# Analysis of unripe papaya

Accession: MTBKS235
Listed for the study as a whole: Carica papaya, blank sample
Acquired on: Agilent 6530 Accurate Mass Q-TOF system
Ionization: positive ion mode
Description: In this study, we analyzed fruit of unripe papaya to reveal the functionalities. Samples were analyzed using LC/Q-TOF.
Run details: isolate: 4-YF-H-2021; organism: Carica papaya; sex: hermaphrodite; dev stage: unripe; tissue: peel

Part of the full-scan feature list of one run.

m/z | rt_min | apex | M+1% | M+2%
158.966 | 31.26 | 1.4e3 | - | -
295.226 | 31.28 | 1.8e3 | - | -
230.248 | 31.30 | 1.6e3 | - | -
408.311 | 31.30 | 1.2e3 | - | -
694.141 | 31.30 | 1.4e3 | - | -
305.268 | 31.31 | 1.2e3 | - | -
924.014 | 31.31 | 2.1e3 | - | -
218.210 | 31.32 | 1.3e3 | - | -
688.518 | 31.33 | 1.3e3 | - | -
441.360 | 31.33 | 1.2e3 | - | -
230.247 | 31.33 | 1.6e3 | - | -
182.965 | 31.33 | 1.3e3 | - | -
239.129 | 31.36 | 2.6e3 | - | -
366.320 | 31.36 | 2.8e3 | - | -
274.274 | 31.36 | 1.3e3 | - | -
158.965 | 31.37 | 1.3e3 | - | -
498.398 | 31.39 | 1.2e3 | - | -
285.333 | 31.40 | 2.6e3 | - | -
322.294 | 31.41 | 2.4e3 | - | -
228.196 | 31.41 | 1.8e3 | - | -
185.097 | 31.41 | 1.8e3 | - | -
247.229 | 31.41 | 1.5e3 | - | -
349.295 | 31.41 | 1.4e3 | - | -
247.226 | 31.46 | 1.7e3 | - | -
694.141 | 31.46 | 1.7e3 | - | -
182.964 | 31.46 | 1.4e3 | - | -
408.305 | 31.47 | 1.2e3 | - | -
305.269 | 31.47 | 2.1e3 | - | -
616.462 | 31.47 | 1.9e3 | - | -
760.461 | 31.47 | 1.6e3 | - | -
379.302 | 31.47 | 1.2e3 | - | -
349.290 | 31.48 | 1.3e3 | - | -
349.294 | 31.50 | 1.4e3 | - | -
239.129 | 31.50 | 3.0e3 | - | -
600.466 | 31.51 | 1.6e3 | - | -
158.967 | 31.51 | 1.3e3 | - | -
295.227 | 31.53 | 2.0e3 | - | -
291.255 | 31.53 | 1.5e3 | - | -
644.493 | 31.54 | 1.7e3 | - | -
182.967 | 31.54 | 1.2e3 | - | -
352.308 | 31.57 | 2.3e3 | - | -
278.267 | 31.57 | 1.3e3 | - | -
716.434 | 31.58 | 1.2e3 | - | -
291.252 | 31.58 | 1.4e3 | - | -
308.278 | 31.60 | 1.7e3 | - | -
182.962 | 31.60 | 1.5e3 | - | -
185.098 | 31.60 | 1.5e3 | - | -
247.228 | 31.63 | 1.4e3 | - | -
228.195 | 31.63 | 1.9e3 | - | -
454.372 | 31.63 | 1.2e3 | - | -
498.396 | 31.65 | 1.2e3 | - | -
158.153 | 31.66 | 1.5e3 | - | -
185.099 | 31.67 | 1.4e3 | - | -
130.159 | 31.68 | 2.2e3 | - | -
308.276 | 31.68 | 1.6e3 | - | -
644.491 | 31.68 | 1.6e3 | - | -
158.081 | 31.69 | 1.9e3 | - | -
278.268 | 31.70 | 1.7e3 | - | -
158.967 | 31.70 | 1.2e3 | - | -
748.038 | 31.71 | 1.2e3 | - | -
672.412 | 31.71 | 1.2e3 | - | -
924.015 | 31.72 | 2.1e3 | - | -
600.466 | 31.72 | 2.1e3 | - | -
322.297 | 31.72 | 1.7e3 | - | -
274.274 | 31.72 | 1.3e3 | - | -
330.259 | 31.72 | 1.2e3 | - | -
408.308 | 31.73 | 1.3e3 | - | -
366.324 | 31.75 | 1.4e3 | - | -
247.227 | 31.75 | 1.6e3 | - | -
454.377 | 31.75 | 1.2e3 | - | -
182.964 | 31.76 | 1.4e3 | - | -
308.279 | 31.76 | 1.8e3 | - | -
410.344 | 31.76 | 1.4e3 | - | -
359.519 | 31.77 | 2.0e3 | - | -
122.964 | 31.78 | 1.1e3 | - | -
277.178 | 31.79 | 1.5e3 | - | -
572.436 | 31.80 | 2.2e3 | - | -
335.277 | 31.80 | 1.3e3 | - | -
556.440 | 31.80 | 2.5e3 | - | -
218.210 | 31.81 | 1.2e3 | - | -
277.182 | 31.82 | 1.2e3 | - | -
291.250 | 31.82 | 1.2e3 | - | -
512.412 | 31.82 | 1.4e3 | - | -
694.141 | 31.84 | 1.5e3 | - | -
274.273 | 31.84 | 1.5e3 | - | -
185.094 | 31.84 | 1.7e3 | - | -
278.266 | 31.84 | 1.2e3 | - | -
304.297 | 31.84 | 1.1e3 | - | -
924.016 | 31.85 | 2.1e3 | - | -
924.008 | 31.87 | 1.9e3 | - | -
402.391 | 31.87 | 1.8e3 | - | -
441.357 | 31.87 | 1.2e3 | - | -
410.346 | 31.88 | 1.2e3 | - | -
228.198 | 31.89 | 1.7e3 | - | -
102.089 | 31.89 | 1.1e3 | - | -
315.344 | 31.90 | 1.4e3 | - | -
343.157 | 31.91 | 1.6e3 | - | -
343.153 | 31.92 | 1.7e3 | - | -
158.967 | 31.93 | 1.4e3 | - | -
748.037 | 31.95 | 1.2e3 | - | -
